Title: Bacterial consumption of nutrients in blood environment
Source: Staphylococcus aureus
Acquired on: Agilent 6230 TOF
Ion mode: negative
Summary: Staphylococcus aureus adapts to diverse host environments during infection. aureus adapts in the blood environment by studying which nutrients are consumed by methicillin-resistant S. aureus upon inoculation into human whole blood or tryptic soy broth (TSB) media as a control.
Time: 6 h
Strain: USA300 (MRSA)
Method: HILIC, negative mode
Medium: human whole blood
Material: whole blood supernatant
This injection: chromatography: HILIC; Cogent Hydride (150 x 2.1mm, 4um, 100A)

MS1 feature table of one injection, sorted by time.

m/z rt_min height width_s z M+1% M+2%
1062.759 7.26 7.9e3 38 1 62 -
1070.749 7.26 7.0e3 90 - - -
1172.726 7.26 6.7e3 76 - - -
824.806 7.28 3.2e4 95 - - -
758.820 7.28 7.7e3 92 - - -
1035.772 7.28 6.1e3 11 - - -
892.793 7.29 2.3e4 82 - - -
646.854 7.29 1.3e4 184 - - -
748.827 7.29 1.1e4 86 1 48 -
858.789 7.33 9.2e3 83 - - -
825.811 7.34 7.8e3 88 1 79 -
612.853 7.34 6.2e3 51 - - -
816.815 7.36 9.5e3 81 - - -
1104.740 7.36 7.2e3 75 - - -
926.777 7.38 9.2e3 91 - - -
1002.763 7.39 7.7e3 80 - - -
1021.628 7.41 1.0e4 32 - - -
1180.719 7.41 8.6e3 79 - - -
470.896 7.43 7.4e3 123 - - -
1038.011 7.43 6.8e3 25 - - -
690.833 7.46 8.2e3 97 - - -
757.824 7.51 9.4e3 94 - - -
968.762 7.51 7.5e3 77 1 49 -
317.953 7.51 6.2e3 18 - - -
1038.001 7.53 7.1e3 8 - - -
1044.742 7.56 1.2e4 90 - - -
1062.740 7.56 7.4e3 46 - - -
900.774 7.58 8.8e3 80 - - -
333.929 7.58 6.2e3 29 - - -
790.802 7.61 1.0e4 81 - - -
1196.692 7.61 8.0e3 77 - - -
706.824 7.62 8.6e3 37 - - -
1146.711 7.62 7.5e3 90 - - -
136.988 7.66 7.1e3 15 - - -
1078.725 7.66 6.8e3 78 - - -
840.780 7.67 2.4e4 102 1 30 -
1086.724 7.67 6.9e3 87 - - -
833.792 7.67 6.0e3 63 - - -
774.801 7.69 8.7e3 90 - - -
638.845 7.69 8.2e3 10 - - -
1154.712 7.69 6.7e3 66 - - -
976.755 7.72 1.4e4 90 - - -
132.866 7.72 6.4e3 11 - - -
212.922 7.72 6.1e3 11 - - -
334.922 7.77 7.2e3 110 - - -
722.821 7.79 1.1e4 58 - - -
638.847 7.79 8.1e3 9 - - -
1120.713 7.81 8.5e3 106 1 68 -
1021.646 7.82 9.0e3 9 - - -
730.815 7.84 1.3e4 110 - - -
866.789 7.84 1.1e4 94 - - -
1112.729 7.84 1.0e4 81 - - -
909.771 7.84 6.3e3 96 - - -
526.856 7.84 6.0e3 132 - - -
622.845 7.86 8.7e3 91 - - -
910.776 7.86 6.4e3 65 - - -
950.752 7.89 8.0e3 77 - - -
469.903 7.89 6.9e3 130 - - -
832.787 7.91 8.5e3 90 - - -
112.038 7.91 7.2e3 12 - - -
136.989 7.91 6.0e3 8 - - -
689.836 7.92 9.3e3 105 - - -
138.016 7.92 6.6e3 8 - - -
798.802 7.96 1.2e4 104 - - -
1060.717 7.96 9.1e3 95 - - -
908.768 7.97 1.8e4 92 - - -
1128.704 7.97 8.0e3 82 - - -
874.759 7.99 8.0e3 96 - - -
1038.009 7.99 7.8e3 13 - - -
764.800 8.01 9.6e3 81 1 54 -
1010.744 8.02 7.0e3 54 - - -
722.806 8.06 9.5e3 32 - - -
1094.703 8.06 6.0e3 71 - - -
662.828 8.07 1.2e4 114 - - -
1018.737 8.07 7.8e3 81 - - -
1022.712 8.07 7.7e3 16 - - -
198.944 8.11 6.1e3 54 - - -
553.863 8.11 6.1e3 60 - - -
621.850 8.12 7.7e3 115 - - -
458.868 8.12 6.1e3 78 - - -
1021.624 8.16 9.9e3 10 - - -
882.763 8.16 8.9e3 88 1 57 -
748.806 8.16 6.1e3 42 - - -
1052.725 8.17 7.8e3 71 - - -
992.730 8.19 1.2e4 87 - - -
654.824 8.19 8.8e3 12 - - -
1022.698 8.19 7.5e3 8 - - -
594.843 8.21 7.9e3 132 - - -
402.908 8.21 7.0e3 98 - - -
773.797 8.24 8.4e3 99 - - -
1021.609 8.26 1.1e4 17 - - -
1037.995 8.26 8.3e3 18 - - -
111.860 8.26 7.2e3 11 - - -
925.745 8.26 6.4e3 70 - - -
362.939 8.26 6.2e3 45 - - -
984.737 8.26 6.2e3 70 - - -
1010.719 8.26 6.0e3 49 - - -
90.124 8.27 6.5e3 10 - - -
198.947 8.27 6.3e3 9 - - -
696.812 8.29 8.1e3 80 - - -
486.869 8.29 8.0e3 95 - - -
418.882 8.29 8.0e3 228 - - -
705.810 8.29 7.7e3 74 - - -
898.739 8.29 7.1e3 64 - - -
1102.701 8.29 6.7e3 86 - - -
220.932 8.29 6.3e3 8 - - -
924.742 8.32 1.5e4 85 - - -
746.789 8.32 1.1e4 83 1 45 -
814.777 8.32 9.2e3 101 1 55 -
339.227 8.32 7.0e3 46 - - -
1024.694 8.32 6.2e3 20 - - -
704.805 8.34 3.2e4 94 - - -
772.793 8.34 3.0e4 99 - - -
678.803 8.34 9.8e3 94 - - -
858.760 8.34 7.6e3 37 - - -
942.750 8.34 7.4e3 78 - - -
780.772 8.34 7.0e3 62 - - -
670.807 8.34 6.2e3 14 - - -
890.737 8.34 6.2e3 58 - - -
1136.689 8.34 6.1e3 64 - - -
738.791 8.36 8.8e3 75 - - -
1026.708 8.36 6.1e3 72 - - -
1035.729 8.37 7.3e3 9 - - -
916.746 8.37 6.6e3 88 - - -
680.829 8.37 6.1e3 11 - - -
856.754 8.39 1.8e4 90 - - -
402.906 8.39 6.1e3 11 - - -
790.776 8.41 8.7e3 7 - - -
554.857 8.41 8.4e3 110 - - -
182.986 8.41 7.2e3 23 - - -
1076.693 8.42 7.2e3 65 - - -
1022.698 8.44 7.4e3 11 - - -
706.807 8.46 9.6e3 45 - - -
1144.681 8.46 7.0e3 72 - - -
1119.713 8.51 6.3e3 130 - - -
242.079 8.51 6.1e3 7 - - -
940.693 8.52 1.2e4 34 - - -
637.824 8.52 6.5e3 91 - - -
390.880 8.52 6.5e3 59 - - -
265.939 8.54 6.1e3 62 - - -
1021.635 8.56 1.1e4 11 - - -
164.038 8.57 8.3e3 10 - - -
145.972 8.57 7.8e3 23 - - -
941.665 8.57 7.5e3 5 - - -
654.811 8.57 7.4e3 16 - - -
105.960 8.57 6.7e3 47 - - -
301.061 8.59 1.4e4 20 - - -
136.986 8.59 1.1e4 44 - - -
1038.002 8.59 8.4e3 31 - - -
242.074 8.59 6.9e3 12 - - -
174.086 8.61 6.1e3 17 - - -
830.752 8.62 9.0e3 60 - - -
610.817 8.62 8.2e3 68 - - -
198.011 8.62 6.9e3 47 - - -
232.025 8.64 9.7e3 8 - - -
279.071 8.64 6.6e3 12 - - -
857.759 8.66 6.2e3 76 - - -
941.655 8.67 1.1e4 10 - - -
848.757 8.67 7.1e3 62 - - -
1017.658 8.69 3.5e4 18 1 64 25
939.636 8.69 2.6e4 23 - - -
942.699 8.69 6.7e3 20 - - -
197.959 8.71 1.4e4 46 - - -
542.830 8.71 6.5e3 74 - - -
696.799 8.71 6.5e3 10 - - -
940.671 8.72 1.5e4 13 - - -
570.832 8.72 9.1e3 65 - - -
322.892 8.72 6.9e3 70 - - -
722.783 8.74 9.8e3 26 - - -
790.770 8.74 9.0e3 23 - - -
636.818 8.77 3.0e4 94 - - -
182.987 8.77 8.1e3 14 - - -
220.934 8.77 7.7e3 33 - - -
712.779 8.77 6.7e3 47 - - -
568.830 8.79 2.9e4 71 1 18 -
720.779 8.79 2.4e4 60 - - -
788.767 8.79 2.3e4 70 1 28 -
181.980 8.79 9.1e3 8 - - -
694.778 8.79 9.0e3 63 - - -
762.765 8.79 8.8e3 53 - - -
104.953 8.79 7.8e3 83 - - -
754.760 8.79 6.5e3 24 - - -
864.728 8.79 6.0e3 8 1 71 -
474.843 8.81 6.9e3 63 - - -
178.840 8.81 6.5e3 51 - - -
1008.703 8.82 9.6e3 58 1 48 -
638.823 8.84 9.3e3 54 - - -
914.717 8.84 6.9e3 39 - - -
558.804 8.84 6.3e3 53 - - -
890.715 8.84 6.3e3 11 - - -
780.760 8.84 6.2e3 18 - - -
670.788 8.86 7.6e3 15 - - -
846.728 8.86 6.9e3 43 - - -
1092.670 8.86 6.9e3 57 - - -
406.855 8.86 6.4e3 56 - - -
906.698 8.86 6.2e3 6 1 67 -
958.700 8.86 6.0e3 9 - - -
804.740 8.89 1.9e4 33 1 32 -
1024.679 8.89 9.1e3 40 - - -
778.740 8.89 8.7e3 41 - - -
721.785 8.89 6.7e3 67 - - -
1040.661 8.89 6.7e3 22 - - -
1108.644 8.89 6.0e3 21 - - -
500.843 8.91 3.1e4 123 1 19 28
652.792 8.91 2.7e4 96 1 22 35
872.729 8.91 1.6e4 48 1 34 -
956.686 8.91 1.1e4 32 - - -
806.762 8.91 9.5e3 82 - - -
862.698 8.91 7.1e3 12 - - -
796.738 8.91 6.9e3 23 - - -
728.744 8.91 6.0e3 29 - - -
254.905 8.92 6.6e3 64 - - -
145.966 8.92 6.0e3 5 - - -
958.684 8.94 6.0e3 9 - - -
736.752 8.96 2.4e4 73 1 26 46
888.698 8.96 1.4e4 74 1 37 -
972.660 8.96 1.1e4 58 1 42 -
1056.621 8.96 7.4e3 60 - - -
930.673 8.96 6.0e3 5 - - -
584.804 9.01 2.7e4 81 - - -
820.714 9.01 1.9e4 59 1 34 53
586.804 9.01 1.0e4 86 - - -
946.651 9.01 6.4e3 47 1 67 68
1058.621 9.01 6.0e3 60 - - -
350.894 9.02 9.5e3 118 - - -
974.659 9.02 6.8e3 48 - - -
754.727 9.04 1.3e4 54 1 30 -
906.675 9.04 8.4e3 65 - - -
1140.579 9.04 6.8e3 42 - - -
338.867 9.04 6.4e3 14 - - -
941.644 9.06 8.7e3 27 1 80 -
812.702 9.06 6.5e3 31 - - -
602.778 9.07 1.2e4 54 - - -
1022.595 9.09 1.1e4 37 - - -
220.938 9.09 6.9e3 12 - - -
1017.656 9.11 2.7e4 15 - - -
752.727 9.11 2.3e4 55 1 34 -
938.634 9.11 7.8e3 43 - - -
136.989 9.11 7.0e3 9 - - -
952.657 9.11 6.6e3 8 - - -
1074.599 9.11 6.2e3 47 - - -
1156.560 9.11 6.2e3 42 - - -
920.652 9.12 1.4e4 47 - - -
450.829 9.12 1.2e4 49 - - -
1023.612 9.12 6.9e3 50 1 82 -
904.675 9.14 1.5e4 51 - - -
940.644 9.14 1.4e4 26 - - -
670.766 9.14 1.3e4 63 - - -
988.637 9.14 1.0e4 52 1 47 -
922.651 9.14 9.7e3 38 - - -
685.746 9.14 6.6e3 45 - - -
1019.655 9.14 6.5e3 20 - - -
912.637 9.14 6.4e3 46 - - -
213.931 9.14 6.2e3 10 - - -
862.688 9.14 6.0e3 16 - - -
296.881 9.16 3.4e4 47 - - -
600.778 9.16 2.8e4 51 - - -
668.766 9.16 2.7e4 65 - - -
836.688 9.16 2.0e4 47 1 32 59
464.804 9.16 1.4e4 40 - - -
434.855 9.16 1.0e4 83 - - -
1088.574 9.16 6.4e3 38 - - -
302.998 9.17 3.1e4 101 - - -
1021.594 9.17 1.1e4 11 - - -
718.721 9.17 6.2e3 23 - - -
768.701 9.19 2.0e4 44 1 33 -
700.715 9.19 1.5e4 42 - - -
282.906 9.19 1.1e4 76 - - -
1004.612 9.19 9.7e3 43 1 47 83
214.919 9.21 9.9e3 51 - - -
936.627 9.21 9.8e3 40 - - -
1072.597 9.21 7.7e3 42 - - -
868.644 9.21 7.4e3 37 - - -
870.651 9.21 6.1e3 29 - - -
844.655 9.21 6.1e3 38 - - -
616.752 9.22 1.9e4 41 - - -
548.766 9.22 9.4e3 38 - - -
1020.597 9.22 7.8e3 40 - - -
207.087 9.22 7.3e3 32 - - -
760.692 9.22 7.1e3 31 - - -
1090.581 9.22 6.7e3 45 - - -
828.676 9.22 6.6e3 19 - - -
304.001 9.22 6.4e3 37 - - -
516.817 9.24 3.2e4 63 - - -
448.829 9.24 3.1e4 50 - - -
532.791 9.24 2.5e4 45 1 18 45
298.880 9.24 9.3e3 51 - - -
702.724 9.24 8.8e3 27 - - -
810.689 9.24 7.2e3 75 1 52 -
466.804 9.24 6.6e3 44 - - -
954.621 9.24 6.5e3 34 - - -
130.957 9.26 3.1e4 60 - - -
380.842 9.26 2.1e4 43 - - -
145.963 9.26 7.7e3 6 - - -
1038.019 9.26 7.3e3 19 - - -
770.707 9.27 1.1e4 46 1 36 -
111.865 9.27 8.5e3 13 - - -
852.663 9.29 1.4e4 43 - - -
518.817 9.29 1.2e4 61 - - -
366.867 9.29 1.2e4 65 - - -
618.754 9.29 1.0e4 39 - - -
632.729 9.29 7.0e3 37 - - -
136.990 9.29 6.0e3 5 - - -
854.668 9.31 1.1e4 40 - - -
786.691 9.31 7.4e3 48 - - -
870.656 9.31 6.7e3 21 - - -
921.655 9.31 6.0e3 46 - - -
784.677 9.32 1.0e4 40 - - -
686.741 9.34 1.3e4 46 - - -
828.672 9.34 7.0e3 33 - - -
758.682 9.34 6.9e3 43 - - -
684.740 9.36 2.5e4 45 - - -
302.002 9.37 1.3e4 70 - - -
382.841 9.37 7.2e3 35 - - -
742.704 9.41 8.5e3 69 - - -
438.803 9.41 7.0e3 64 - - -
1038.003 9.42 8.5e3 10 - - -
702.728 9.44 6.9e3 17 - - -
933.602 9.44 6.9e3 31 1 79 -
990.638 9.46 7.6e3 50 - - -
674.718 9.46 7.5e3 52 - - -
744.712 9.46 6.9e3 65 - - -
506.790 9.47 8.6e3 71 - - -
894.650 9.47 6.6e3 47 - - -
202.892 9.47 6.4e3 60 - - -
1021.617 9.49 1.1e4 9 - - -
182.987 9.49 7.7e3 41 - - -
956.678 9.49 6.2e3 53 - - -
331.002 9.51 1.1e4 35 - - -
812.693 9.51 6.9e3 52 - - -
590.753 9.52 8.0e3 63 - - -
778.726 9.52 6.3e3 33 - - -
154.978 9.54 9.3e3 17 - - -
1021.587 9.56 9.8e3 9 - - -
658.740 9.56 8.5e3 71 - - -
726.728 9.56 7.9e3 115 - - -
728.731 9.56 6.8e3 48 - - -
788.751 9.57 7.4e3 35 - - -
354.841 9.57 7.3e3 96 - - -
826.668 9.57 7.3e3 48 - - -
669.771 9.57 6.6e3 76 - - -
234.101 9.59 7.4e3 41 - - -
301.066 9.66 1.2e4 4 1 29 -
332.993 9.66 9.5e3 33 - - -
269.089 9.67 1.1e4 38 - - -
806.738 9.69 7.5e3 73 - - -
660.745 9.69 7.2e3 75 - - -
722.781 9.69 6.9e3 103 - - -
198.945 9.71 1.4e4 76 - - -
196.025 9.71 6.1e3 44 - - -
181.982 9.72 1.1e4 6 - - -
239.017 9.74 2.3e4 16 - - -
265.094 9.74 9.1e3 8 - - -
412.948 9.74 6.6e3 11 - - -
276.973 9.76 8.7e3 14 - - -
260.997 9.76 8.3e3 18 - - -
496.907 9.76 6.2e3 14 - - -
266.933 9.77 1.2e4 29 - - -
265.939 9.77 9.0e3 32 - - -
362.940 9.77 6.8e3 116 - - -
794.714 9.79 7.6e3 98 - - -
120.927 9.81 7.6e3 129 - - -
181.978 9.84 1.3e4 11 - - -
579.380 9.87 9.5e3 196 - - -
796.721 9.87 6.3e3 79 - - -
788.766 9.89 9.7e3 108 - - -
111.862 9.89 9.7e3 6 - - -
574.779 9.89 8.9e3 108 - - -
270.879 9.89 8.6e3 64 - - -
728.735 9.89 7.1e3 54 - - -
154.974 9.91 1.3e4 18 - - -
145.967 9.92 2.0e4 22 - - -
507.338 9.92 1.3e4 138 - - -
254.903 9.92 1.0e4 8 - - -
710.753 9.92 9.0e3 163 - - -
250.129 9.92 8.6e3 23 - - -
515.388 9.92 7.7e3 99 - - -
177.063 9.92 6.7e3 24 - - -
118.930 9.94 1.6e4 153 - - -
514.891 9.94 6.3e3 108 - - -
138.018 9.96 1.8e4 158 - - -
872.726 9.96 8.1e3 103 - - -
403.263 9.97 2.6e4 122 - - -
194.100 9.97 1.4e4 38 - - -
581.524 9.97 9.5e3 143 - - -
208.970 9.97 6.0e3 14 - - -
256.129 9.99 9.0e3 14 - - -
490.817 9.99 8.5e3 121 - - -
422.829 9.99 7.7e3 126 - - -
792.855 9.99 6.5e3 17 - - -
260.908 9.99 6.2e3 38 - - -
296.884 10.01 7.6e3 51 - - -
560.804 10.01 6.2e3 99 - - -
151.050 10.02 3.1e4 98 - - -
301.068 10.02 1.5e4 63 - - -
220.941 10.02 1.3e4 12 - - -
404.266 10.02 1.0e4 111 - - -
642.767 10.02 9.3e3 102 - - -
331.079 10.02 8.3e3 23 - - -
340.231 10.02 8.3e3 73 - - -
